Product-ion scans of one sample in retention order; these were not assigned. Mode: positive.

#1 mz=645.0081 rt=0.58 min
645.0162 [100]
308.0349 [98]
152.0735 [87]
230.9948 [74]
367.9871 [74]
446.8958 [74]
590.9101 [70]
393.9622 [67]
522.7368 [65]
622.0270 [65]
267.0234 [54]
465.3598 [54]
338.9912 [52]
363.0492 [52]

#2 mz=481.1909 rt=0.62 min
481.1881 [100]
463.1749 [16]
352.7333 [12]
337.1216 [11]
405.1212 [11]
427.0412 [10]
411.1299 [9]
227.0508 [8]
172.0201 [8]
170.9552 [7]
324.9205 [7]
277.0324 [7]
329.8337 [7]
353.1826 [7]

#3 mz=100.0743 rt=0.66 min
100.0776 [100]
88.0059 [10]
90.9472 [5]

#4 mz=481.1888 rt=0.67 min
481.1852 [100]
261.1001 [13]
273.0876 [11]
85.0332 [11]
294.9120 [10]
243.0282 [9]
418.8613 [9]
140.0712 [7]
217.9193 [7]
257.0854 [7]
394.9755 [7]
439.6642 [7]
243.0834 [7]
273.0346 [7]

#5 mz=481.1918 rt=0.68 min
481.1871 [100]
375.9851 [12]
138.0570 [11]
479.1778 [10]
421.0214 [9]
442.9804 [9]
419.0167 [8]
162.0876 [8]
228.9653 [8]
335.1093 [8]
421.1649 [7]
330.8394 [7]
147.1095 [6]
452.9743 [6]

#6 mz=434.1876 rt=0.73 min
434.1914 [100]
201.0692 [11]
222.0320 [9]
219.8729 [9]
166.0794 [8]
127.0858 [8]
164.0370 [8]
169.1008 [7]
185.1355 [7]
432.1474 [7]
259.0927 [7]
417.1653 [7]
234.0806 [6]
178.9945 [6]

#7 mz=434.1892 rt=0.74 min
434.1896 [100]
110.0974 [14]
392.1716 [13]
156.0442 [12]
206.0298 [12]
335.9296 [11]
249.0635 [10]
324.1502 [10]
305.1229 [9]
126.0758 [9]
218.0872 [9]
388.9798 [9]
171.1021 [8]
127.0850 [8]

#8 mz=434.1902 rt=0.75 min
434.1893 [100]
141.1025 [16]
246.1236 [16]
425.0548 [14]
267.1107 [12]
392.1821 [12]
110.0957 [11]
199.1405 [11]
252.0981 [10]
218.1053 [9]
316.9918 [9]
321.0719 [9]
173.0709 [8]
140.1176 [8]

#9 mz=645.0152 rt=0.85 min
643.2346 [100]
645.0115 [49]
331.1289 [33]
244.0879 [26]
475.8901 [23]
481.1722 [18]
470.0672 [17]
203.0009 [16]
334.0822 [16]
335.0982 [16]
622.0296 [16]
372.2205 [15]
419.1579 [13]
486.0606 [13]

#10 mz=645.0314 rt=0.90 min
393.0867 [100]
410.4134 [89]
607.0199 [82]
531.9625 [77]
221.1122 [68]
439.2177 [64]
470.3905 [64]
299.9634 [61]
424.1078 [61]
560.2297 [61]
331.1126 [57]
166.0558 [55]
508.5134 [50]
520.7424 [45]

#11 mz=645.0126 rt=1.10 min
645.0111 [100]
308.1031 [38]
540.9359 [36]
346.9760 [30]
386.4350 [25]
605.4072 [25]
324.0767 [24]
377.1102 [23]
598.8835 [22]
283.0290 [21]
521.7451 [21]
537.9609 [21]
550.4367 [21]
641.5423 [21]

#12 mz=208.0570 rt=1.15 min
162.0549 [100]
190.0488 [22]
208.0607 [12]
144.0454 [11]
148.0375 [6]
163.0567 [6]
145.0466 [4]
164.0571 [3]
152.9288 [2]
192.1486 [2]

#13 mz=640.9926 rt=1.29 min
235.0307 [100]
330.2142 [98]
601.9921 [85]
437.0967 [83]
582.3167 [83]
461.9846 [80]
567.6779 [70]
301.9991 [65]
248.9764 [62]
442.8575 [60]
517.1377 [55]
582.0062 [55]
204.9751 [52]
243.9288 [52]

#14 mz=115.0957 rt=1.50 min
96.0791 [100]
90.9508 [82]
97.0632 [55]

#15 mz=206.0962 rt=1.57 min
188.0685 [100]
146.0570 [41]
159.0921 [20]
144.0809 [15]
118.0641 [15]
189.0752 [15]
147.0622 [10]
170.0586 [8]
142.0634 [8]
132.0797 [7]
206.0968 [6]
149.1262 [5]
177.9600 [5]
116.0467 [4]

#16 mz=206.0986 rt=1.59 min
188.0698 [100]
146.0594 [36]
144.0818 [15]
189.0710 [11]
132.0790 [9]
118.0657 [9]
159.0890 [7]
144.0415 [6]
130.0691 [6]
160.0952 [5]
136.9533 [5]
147.0541 [5]
174.9834 [4]
95.0832 [4]

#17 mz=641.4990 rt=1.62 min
602.0150 [100]
207.0376 [95]
436.1219 [84]
486.8952 [84]
339.0490 [77]
499.0671 [73]
532.5547 [73]
459.9978 [68]
216.0593 [66]
350.2927 [59]
587.0745 [55]
252.9184 [50]
328.8463 [50]
212.8706 [48]

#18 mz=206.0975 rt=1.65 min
188.0690 [100]
146.0608 [26]
118.0610 [13]
117.0616 [9]
143.0727 [9]
160.0950 [8]
144.0823 [7]
189.0741 [7]
167.0287 [6]
195.0699 [6]
159.0891 [4]
132.0762 [4]
161.0433 [3]
190.0729 [3]

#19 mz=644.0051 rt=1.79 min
644.0070 [100]
641.0023 [12]
602.0268 [10]
288.9527 [7]
206.9268 [6]
624.0719 [5]
569.5663 [5]
244.9232 [4]
282.9846 [4]
622.0461 [4]
604.0113 [4]
345.8165 [3]
499.0200 [3]
535.8945 [3]

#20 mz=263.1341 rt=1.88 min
261.1289 [100]
263.1339 [52]
171.0488 [6]
240.9935 [6]
130.0478 [5]
213.9251 [5]
260.2880 [4]
209.1165 [3]
221.0183 [3]

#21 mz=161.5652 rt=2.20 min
139.0520 [100]
148.0584 [59]
126.0427 [53]
135.0458 [49]
104.0304 [40]
91.0221 [24]
119.0370 [24]
140.0558 [23]
124.0370 [22]
113.0336 [22]
137.9899 [20]
116.9640 [19]
150.0524 [19]
100.9876 [18]

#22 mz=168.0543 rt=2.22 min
168.0557 [100]
139.0514 [15]
126.0420 [12]
143.9964 [10]
163.0285 [9]
84.9586 [6]
141.0272 [6]
145.0180 [6]
125.0842 [5]
148.0556 [5]
155.0469 [5]
98.9759 [4]
123.0875 [4]
125.9873 [4]

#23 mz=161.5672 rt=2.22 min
148.0539 [100]
139.0515 [89]
126.0413 [60]
135.0539 [45]
159.9730 [40]
155.0130 [37]
139.9767 [32]
142.9513 [23]

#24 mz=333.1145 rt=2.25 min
333.1140 [100]
275.1070 [13]
270.1540 [6]
187.1394 [5]
272.9062 [5]
149.0623 [5]
232.1411 [5]
184.0726 [5]
244.0657 [5]
319.0063 [4]
226.1180 [4]
163.0275 [4]
233.0307 [4]
176.0669 [4]

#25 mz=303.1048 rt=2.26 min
303.1016 [100]
114.0518 [30]
223.0749 [29]
110.0599 [24]
259.1425 [24]
275.1001 [24]
301.0782 [22]
207.1122 [20]
246.0385 [20]
249.1804 [20]
119.0523 [19]
220.8892 [18]
121.1013 [18]
225.0408 [18]

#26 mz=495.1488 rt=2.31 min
495.1469 [100]
442.0149 [16]
493.1788 [16]
492.1843 [14]
330.0946 [13]
429.1874 [11]
243.0896 [10]
353.0612 [9]
359.4019 [9]
242.0470 [8]
271.1119 [8]
285.0893 [8]
328.8600 [8]
453.1240 [8]

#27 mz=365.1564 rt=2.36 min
363.1597 [100]
365.1580 [82]
319.1442 [5]
305.1572 [4]
319.0466 [3]
337.2192 [2]
347.1471 [2]
198.1920 [2]
299.0995 [2]
357.0799 [2]
291.0753 [2]
197.0853 [2]
330.0637 [2]
358.9071 [2]

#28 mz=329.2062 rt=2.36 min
89.0595 [100]
133.0853 [92]
327.2003 [77]
177.1121 [38]
283.1715 [8]
221.1353 [8]
134.0894 [7]
90.0626 [6]
178.1120 [5]
239.1484 [5]
329.2096 [4]
107.0706 [3]
151.0972 [2]
91.0747 [2]

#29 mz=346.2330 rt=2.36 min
327.2004 [100]
133.0859 [52]
89.0594 [48]
328.2032 [31]
177.1119 [20]
344.2269 [6]
239.1465 [6]
134.0886 [4]
283.1754 [4]
178.1132 [4]
90.0633 [4]
329.2068 [3]
221.1362 [3]
87.0443 [3]

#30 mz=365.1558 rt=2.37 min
363.1620 [100]
365.1554 [36]
305.1570 [8]

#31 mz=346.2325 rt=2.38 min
327.1994 [100]
89.0597 [49]
133.0857 [47]
328.2036 [27]
177.1111 [23]
329.2082 [5]
344.2306 [4]
134.0888 [4]
221.1356 [4]
239.1452 [4]
283.1734 [3]
90.0620 [3]
87.0432 [3]
107.0707 [2]

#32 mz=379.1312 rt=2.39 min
379.1335 [100]
377.1417 [67]
277.0990 [16]
319.1353 [12]
161.9705 [10]
251.0839 [7]
345.9984 [6]
267.0544 [6]
377.0943 [6]
265.0964 [6]
255.1425 [6]
166.0812 [5]
175.0549 [5]
275.1143 [5]

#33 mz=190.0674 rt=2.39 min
190.0659 [100]
161.0666 [28]
139.0538 [18]
168.0516 [11]
173.1092 [9]
126.0426 [7]
167.9805 [7]
148.0504 [6]
113.0346 [6]
141.0447 [6]
82.0675 [5]
89.0601 [5]
125.9656 [4]
143.9624 [4]

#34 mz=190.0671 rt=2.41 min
190.0654 [100]
161.0643 [17]
148.0583 [11]
168.0552 [9]
152.0649 [8]
139.0509 [8]
115.9993 [6]
132.9642 [6]
156.9740 [6]
147.0348 [6]
126.0431 [5]
130.0498 [5]
167.9793 [5]
87.0420 [4]

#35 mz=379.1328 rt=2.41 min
377.1412 [100]
379.1330 [29]
319.1309 [15]
277.0930 [8]
341.2048 [6]
233.0660 [6]
320.1418 [5]
321.1420 [4]
177.0468 [3]
321.1191 [3]
257.0441 [3]
313.0610 [3]
277.0687 [3]
171.1361 [3]

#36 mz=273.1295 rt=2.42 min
273.1304 [100]
115.0419 [10]
155.9741 [7]
180.9771 [7]
197.1087 [6]
124.1244 [6]
230.2450 [6]
235.0340 [6]
251.0380 [6]
186.0994 [5]
194.0572 [5]
116.9524 [5]
200.1803 [5]
230.1375 [4]

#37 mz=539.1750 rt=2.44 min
539.1707 [100]
419.2190 [14]
336.1746 [10]
489.2650 [8]
499.0586 [8]
414.7064 [7]
262.0127 [7]
243.9393 [7]
212.0710 [7]
507.8115 [6]
254.0625 [6]
512.8662 [6]
231.1119 [6]
239.0903 [6]

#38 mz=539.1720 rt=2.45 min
539.1766 [100]
419.2254 [26]
537.1962 [10]
277.3338 [7]
238.0637 [7]
156.0776 [6]
248.0778 [6]
486.0362 [6]
218.0541 [5]
169.0292 [5]
335.0676 [5]
332.2115 [5]
167.0187 [5]
263.0111 [5]

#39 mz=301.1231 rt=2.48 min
301.1244 [100]
157.1350 [17]
283.1555 [14]
232.0720 [13]
283.1105 [13]
284.0903 [12]
267.1041 [10]
149.0547 [10]
196.9076 [9]
159.1123 [8]
220.1285 [8]
244.0935 [8]
171.1138 [8]
194.0263 [8]

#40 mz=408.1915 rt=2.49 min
408.1913 [100]
378.9891 [7]
275.1113 [6]
363.1476 [6]
349.1784 [6]
299.0792 [5]
323.0003 [5]
207.0614 [5]
313.0558 [5]
187.0614 [4]
331.1574 [4]
406.4678 [4]
352.9960 [4]
205.0925 [4]

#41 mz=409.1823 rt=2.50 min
407.1873 [100]
409.1834 [82]
349.1854 [3]
363.1624 [2]
305.1556 [2]
331.1706 [2]
277.0914 [2]
303.1144 [2]
319.0287 [2]
140.0673 [1]
237.0773 [1]
274.9855 [1]
189.0412 [1]
251.0748 [1]

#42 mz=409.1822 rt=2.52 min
407.1883 [100]
409.1840 [35]
349.1816 [8]
407.1172 [2]
350.1920 [2]
407.1018 [1]

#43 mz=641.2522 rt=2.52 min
371.2264 [100]
133.0861 [22]
89.0597 [17]
271.0305 [14]
372.2313 [14]
156.0100 [12]
177.1110 [10]
221.1417 [6]
373.2335 [4]
134.0883 [3]
371.1492 [3]
283.1728 [3]
327.1976 [3]
272.0288 [2]

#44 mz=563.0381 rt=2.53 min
293.0134 [100]
294.0137 [17]
481.2600 [16]
311.0246 [10]
295.0085 [8]
271.0331 [8]
156.0071 [5]
334.0464 [4]
363.0024 [3]
445.0611 [2]
482.2526 [2]
451.5462 [2]
293.1604 [2]
405.1493 [2]

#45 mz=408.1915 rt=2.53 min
408.1921 [100]
349.1828 [56]
350.1853 [7]
351.1884 [3]

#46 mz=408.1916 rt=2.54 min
408.1917 [100]
349.1827 [51]
350.1864 [8]

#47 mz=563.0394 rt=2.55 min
293.0112 [100]
481.2650 [31]
294.0118 [14]
482.2748 [11]
295.0029 [9]
560.2452 [7]
300.2399 [7]
311.0202 [5]
414.8189 [5]
524.0385 [5]
99.0450 [5]
334.1811 [5]
448.1751 [5]
259.0975 [5]

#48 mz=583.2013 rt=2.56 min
583.2045 [100]
142.9402 [16]
463.2389 [16]
483.2810 [13]
482.2683 [9]
115.0856 [9]
349.4054 [9]
243.0685 [8]
521.2106 [8]
262.1442 [7]
209.0881 [7]
458.7737 [7]
546.0037 [7]
142.0961 [7]

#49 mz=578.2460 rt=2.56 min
481.2627 [100]
482.2563 [18]
482.2970 [15]
234.0853 [13]
341.9245 [12]
453.9792 [12]
251.0800 [12]
524.2117 [12]
480.2583 [11]
239.0833 [11]
569.4478 [11]
575.2236 [11]
389.4671 [10]
422.1945 [10]

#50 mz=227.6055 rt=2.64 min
205.0908 [100]
183.0778 [61]
161.0632 [52]
207.0519 [28]
181.0375 [12]
145.0152 [11]
163.0269 [10]
152.0559 [9]
225.0589 [9]
126.0431 [7]
174.0745 [7]
189.0406 [7]
207.0249 [7]
89.0611 [6]

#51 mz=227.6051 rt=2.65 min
183.0771 [100]
205.0918 [83]
161.0628 [59]
225.0671 [38]
207.0490 [31]
139.0553 [22]
163.0246 [22]
181.0373 [19]
189.0521 [18]
177.0412 [17]
89.0600 [13]
149.0201 [12]
176.0905 [12]
203.0000 [11]

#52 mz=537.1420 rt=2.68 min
223.0262 [100]
241.0385 [83]
389.0921 [78]
371.0799 [67]
205.0158 [43]
390.0913 [25]
372.0809 [23]
187.0049 [20]
259.0508 [7]
206.0200 [6]
242.0412 [6]
407.0984 [5]
490.1550 [5]
132.9994 [4]

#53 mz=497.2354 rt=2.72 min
495.2402 [100]
497.2350 [62]
451.2070 [3]
87.0438 [2]
349.1874 [2]
435.0885 [1]
495.1341 [1]
487.1869 [1]
407.1876 [1]
240.1466 [1]
272.1357 [1]
233.0919 [1]
177.1096 [1]
408.2011 [1]

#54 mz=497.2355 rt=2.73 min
495.2413 [100]
497.2356 [81]
451.2142 [1]
439.0653 [1]
349.1846 [1]
229.0979 [1]

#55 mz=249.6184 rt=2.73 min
227.1040 [100]
207.0550 [66]
183.0774 [50]
161.0638 [38]
205.0894 [32]
233.0733 [28]
163.0263 [27]
189.0428 [21]
196.0791 [16]
225.0662 [11]
89.0596 [10]
206.0979 [9]
218.0967 [8]
212.0562 [8]

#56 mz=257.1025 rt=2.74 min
257.1025 [100]
138.0304 [31]
89.0619 [29]
160.0462 [26]
249.0436 [23]
203.0745 [17]
147.0381 [17]
179.0024 [16]
150.8468 [14]
161.0510 [13]
205.0196 [13]
134.9790 [12]
202.9958 [12]
88.0738 [12]

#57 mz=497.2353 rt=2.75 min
495.2409 [100]
497.2369 [24]
437.2369 [11]
495.1736 [1]
438.2403 [1]

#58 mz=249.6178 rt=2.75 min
205.0919 [100]
227.1019 [87]
207.0556 [72]
233.0681 [58]
161.0661 [35]
163.0250 [34]
145.0156 [26]
189.0439 [16]
183.0768 [15]
121.0421 [11]
137.9571 [11]
196.0776 [10]
161.0422 [9]
85.0151 [9]

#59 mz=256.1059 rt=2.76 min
256.1041 [100]
183.0741 [25]
196.0842 [23]
239.1522 [19]
205.0957 [18]
251.0776 [17]
93.0664 [14]
139.0445 [13]
228.0957 [11]
174.0676 [11]
215.2158 [11]
227.1053 [10]
145.0162 [9]
223.0275 [9]

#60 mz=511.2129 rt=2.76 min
509.2200 [100]
511.2119 [62]
451.2250 [8]
407.1930 [7]
328.2546 [5]
473.0093 [5]
215.1351 [5]
286.1204 [5]
409.0471 [5]
309.0056 [5]
306.8692 [4]
309.0300 [4]
161.0709 [4]
380.1083 [4]

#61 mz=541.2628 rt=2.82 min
541.2621 [100]
539.2666 [69]
133.0846 [3]
89.0625 [1]
463.2540 [1]
152.8229 [1]
260.0896 [1]
496.2332 [1]
156.0103 [1]
537.1357 [1]
381.6895 [1]
393.2101 [1]
476.1943 [1]
539.1173 [1]

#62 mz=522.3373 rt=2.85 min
503.3057 [100]
520.3320 [97]
133.0855 [43]
89.0600 [42]
504.3111 [23]
177.1108 [21]
221.1379 [6]
522.3340 [5]
87.0441 [5]
309.1885 [5]
505.3147 [3]
134.0873 [3]
107.0690 [3]
175.0938 [3]

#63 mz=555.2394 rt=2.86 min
553.2443 [100]
555.2424 [52]
495.2400 [27]
553.1293 [9]
553.1796 [7]
217.1230 [5]
287.1537 [5]
385.9268 [5]
452.0309 [5]
187.0247 [4]
390.6949 [4]
509.2342 [4]
374.1221 [4]
383.1087 [4]

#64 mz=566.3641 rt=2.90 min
564.3588 [100]
547.3317 [67]
89.0594 [38]
133.0855 [35]
548.3364 [16]
177.1112 [15]
566.3643 [7]
87.0439 [4]
221.1352 [4]
549.3357 [3]
265.1617 [3]
503.3054 [3]
459.2822 [2]
134.0874 [2]

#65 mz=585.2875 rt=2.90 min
585.2885 [100]
583.2927 [71]
133.0842 [2]
558.0251 [1]
99.0433 [1]
89.0594 [1]
155.0781 [1]
245.9377 [1]
379.0851 [1]
393.2030 [1]
583.1784 [1]
440.0670 [1]
480.8893 [1]
116.0774 [1]

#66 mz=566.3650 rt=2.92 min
564.3594 [100]
547.3318 [73]
89.0598 [40]
133.0853 [38]
548.3353 [20]
177.1118 [15]
566.3633 [7]
221.1379 [5]
549.3380 [5]
87.0440 [4]
134.0883 [2]
309.1909 [2]
503.3073 [2]
265.1629 [2]

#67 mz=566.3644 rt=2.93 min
564.3589 [100]
547.3318 [69]
89.0596 [43]
133.0855 [33]
177.1103 [16]
548.3332 [16]
566.3646 [8]
549.3380 [8]
221.1374 [5]
309.1917 [4]
134.0896 [3]
87.0444 [3]
503.3065 [3]
415.2546 [2]

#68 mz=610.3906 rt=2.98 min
608.3857 [100]
591.3590 [46]
133.0854 [33]
89.0597 [31]
177.1112 [13]
592.3638 [12]
610.3923 [7]
221.1367 [4]
87.0445 [3]
134.0892 [3]
593.3673 [3]
131.0699 [2]
265.1632 [2]
175.0957 [2]

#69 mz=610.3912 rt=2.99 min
608.3850 [100]
591.3586 [44]
133.0854 [36]
89.0597 [32]
592.3610 [13]
177.1115 [13]
610.3928 [6]
221.1384 [4]
593.3612 [3]
87.0441 [3]
134.0892 [2]
90.0638 [2]
265.1645 [2]
175.0964 [2]

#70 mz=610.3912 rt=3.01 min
608.3852 [100]
591.3600 [42]
133.0856 [35]
89.0598 [30]
177.1110 [14]
592.3612 [9]
610.3900 [7]
87.0428 [4]
221.1373 [4]
593.3562 [3]
131.0685 [3]
175.0965 [3]
134.0873 [2]
309.1906 [2]

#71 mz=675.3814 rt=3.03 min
675.3819 [100]
673.3424 [93]
89.0612 [45]
133.0889 [26]
87.0441 [14]
155.0699 [14]
221.1449 [10]
111.0407 [8]
90.0652 [7]
141.0466 [7]
177.1099 [7]
543.2993 [7]
205.0921 [6]
222.0146 [6]

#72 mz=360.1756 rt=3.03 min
360.1745 [100]
136.0849 [6]
341.1109 [5]
327.1454 [5]
350.1826 [5]
121.1041 [4]
230.1224 [4]
125.0994 [4]
296.1552 [4]
307.1927 [4]
184.0000 [3]
267.0637 [3]
358.1745 [3]
110.0692 [3]

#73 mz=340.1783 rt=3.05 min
340.1778 [100]
338.1740 [3]
89.0597 [2]
133.0840 [2]
337.6740 [1]
177.1089 [1]
338.6675 [1]
264.7759 [1]
87.0455 [1]
284.1809 [1]
173.0750 [1]
163.0284 [1]
241.1180 [1]
228.0275 [1]

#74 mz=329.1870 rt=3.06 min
89.0599 [100]
166.0919 [61]
133.0847 [48]
144.0768 [45]
188.1021 [44]
177.1117 [37]
329.1873 [15]
178.1108 [10]
107.0648 [9]
143.8578 [8]
283.1841 [8]
223.0653 [8]
210.1111 [7]
90.0608 [7]

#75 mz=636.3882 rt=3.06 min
133.0853 [100]
89.0596 [95]
177.1112 [54]
636.3880 [53]
221.1379 [19]
134.0890 [14]
265.1598 [13]
87.0455 [11]
309.1874 [10]
591.3619 [10]
353.2150 [8]
131.0698 [8]
175.0956 [7]
178.1167 [5]

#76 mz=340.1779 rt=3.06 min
340.1790 [100]
338.1743 [4]
337.6702 [2]
133.0849 [2]
338.6747 [1]
89.0591 [1]
177.1089 [1]
166.1199 [1]
209.0495 [1]
146.0200 [1]
221.1377 [1]
210.1137 [1]
227.1037 [1]
329.6912 [1]

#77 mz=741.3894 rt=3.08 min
741.3889 [100]
737.4314 [1]
89.0600 [1]
738.4340 [1]
133.0874 [1]
738.4634 [1]
419.1819 [1]
262.1036 [1]
720.4354 [1]
739.4439 [1]
738.3967 [1]
688.5777 [1]
582.4398 [1]
84.0515 [1]

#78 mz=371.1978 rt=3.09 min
89.0609 [100]
252.1214 [30]
177.1119 [26]
133.0861 [19]
348.1664 [18]
230.1136 [17]
263.1572 [15]
347.1620 [13]
131.0683 [13]
111.0423 [12]
229.9225 [11]
281.1716 [11]
305.1370 [11]
162.0474 [10]

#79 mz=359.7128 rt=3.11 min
89.0593 [100]
133.0864 [49]
188.1013 [42]
144.0762 [39]
166.0898 [37]
351.2017 [31]
177.1104 [23]
210.1153 [23]
207.0542 [22]
221.1372 [18]
232.1273 [15]
196.0876 [14]
251.0805 [14]
189.0410 [13]

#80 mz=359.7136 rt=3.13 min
89.0592 [100]
133.0866 [63]
144.0759 [53]
188.1037 [44]
166.0920 [34]
251.0797 [33]
337.1813 [29]
177.1124 [29]
351.7073 [25]
351.1996 [21]
232.1282 [17]
239.1287 [16]
240.1071 [13]
189.0443 [12]

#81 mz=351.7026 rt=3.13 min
89.0594 [100]
144.0783 [54]
133.0838 [43]
166.0872 [38]
188.1026 [28]
177.1100 [25]
283.1706 [13]
131.0675 [10]
134.0870 [10]
221.1321 [9]
232.1302 [8]
210.1215 [7]
178.1150 [6]
261.1300 [6]

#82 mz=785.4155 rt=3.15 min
785.4131 [100]
782.4630 [4]
781.4688 [3]
89.0572 [2]
765.4457 [2]
783.4739 [2]
783.0641 [2]
666.5063 [2]
782.2833 [1]
215.0950 [1]
370.1569 [1]
414.9585 [1]
573.6874 [1]
444.0394 [1]

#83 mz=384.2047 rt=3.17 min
384.2045 [100]
89.0596 [12]
381.6961 [9]
133.0864 [5]
144.0782 [5]
177.1142 [4]
188.1033 [4]
382.1983 [3]
373.7163 [3]
373.2147 [3]
232.1296 [3]
166.0849 [2]
210.1129 [2]
382.6923 [2]

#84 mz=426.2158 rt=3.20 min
426.2159 [100]
89.0594 [19]
415.2238 [10]
424.2198 [7]
347.1642 [5]
423.7119 [4]
303.1617 [4]
230.1103 [4]
186.0928 [4]
415.7219 [4]
394.2182 [3]
275.1407 [3]
179.0165 [3]
285.1637 [3]

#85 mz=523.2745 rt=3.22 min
523.2767 [100]
520.2612 [40]
89.0598 [28]
133.0858 [25]
521.2681 [17]
512.2795 [13]
520.7646 [12]
512.7871 [8]
287.1473 [6]
513.2911 [6]
87.0455 [5]
151.0999 [5]
349.1846 [5]
199.0930 [5]

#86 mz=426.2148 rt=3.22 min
426.2151 [100]
415.2357 [12]
415.7225 [11]
133.0850 [7]
423.7053 [7]
82.0031 [5]
424.1669 [5]
99.0417 [4]
234.0678 [4]
350.1825 [4]
423.2130 [4]
197.0697 [4]
152.0497 [4]
170.0909 [4]

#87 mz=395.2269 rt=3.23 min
89.0598 [100]
133.0858 [93]
210.1162 [55]
177.1119 [52]
144.0764 [51]
188.1029 [37]
166.0917 [33]
155.0998 [26]
221.1387 [21]
102.0684 [19]
87.0422 [14]
134.0891 [12]
199.1267 [12]
124.0823 [11]

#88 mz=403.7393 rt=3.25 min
89.0597 [100]
133.0856 [71]
188.1016 [46]
210.1181 [43]
232.1288 [39]
177.1100 [36]
166.0902 [32]
144.0763 [30]
178.1125 [21]
384.2331 [18]
221.1377 [14]
373.2172 [14]
395.2245 [12]
277.0945 [12]

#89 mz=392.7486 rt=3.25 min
89.0594 [100]
133.0854 [96]
177.1122 [73]
166.0889 [27]
124.0782 [22]
155.1004 [21]
199.1235 [21]
103.0394 [17]
188.1083 [15]
391.1961 [14]
90.0606 [13]
80.0549 [11]
265.1699 [11]
271.1244 [10]

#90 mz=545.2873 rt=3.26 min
545.2861 [100]
542.2794 [22]
534.2952 [20]
542.7808 [19]
133.0851 [16]
89.0603 [15]
543.2772 [13]
437.2378 [10]
534.7902 [9]
349.1837 [6]
199.0963 [6]
305.1590 [5]
155.0678 [4]
195.1201 [4]

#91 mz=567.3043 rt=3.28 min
567.3019 [100]
564.2885 [35]
564.7946 [27]
89.0602 [22]
133.0844 [19]
556.3083 [17]
556.8082 [17]
565.2944 [14]
177.1128 [9]
217.1036 [7]
481.2627 [6]
565.7972 [5]
87.0452 [5]
173.0795 [5]

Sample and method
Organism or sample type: Homo sapiens
Mass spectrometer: maXis impact HD
Run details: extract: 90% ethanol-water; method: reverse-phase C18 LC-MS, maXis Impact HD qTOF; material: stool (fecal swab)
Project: American Gut Phase 1 - Metabolomics
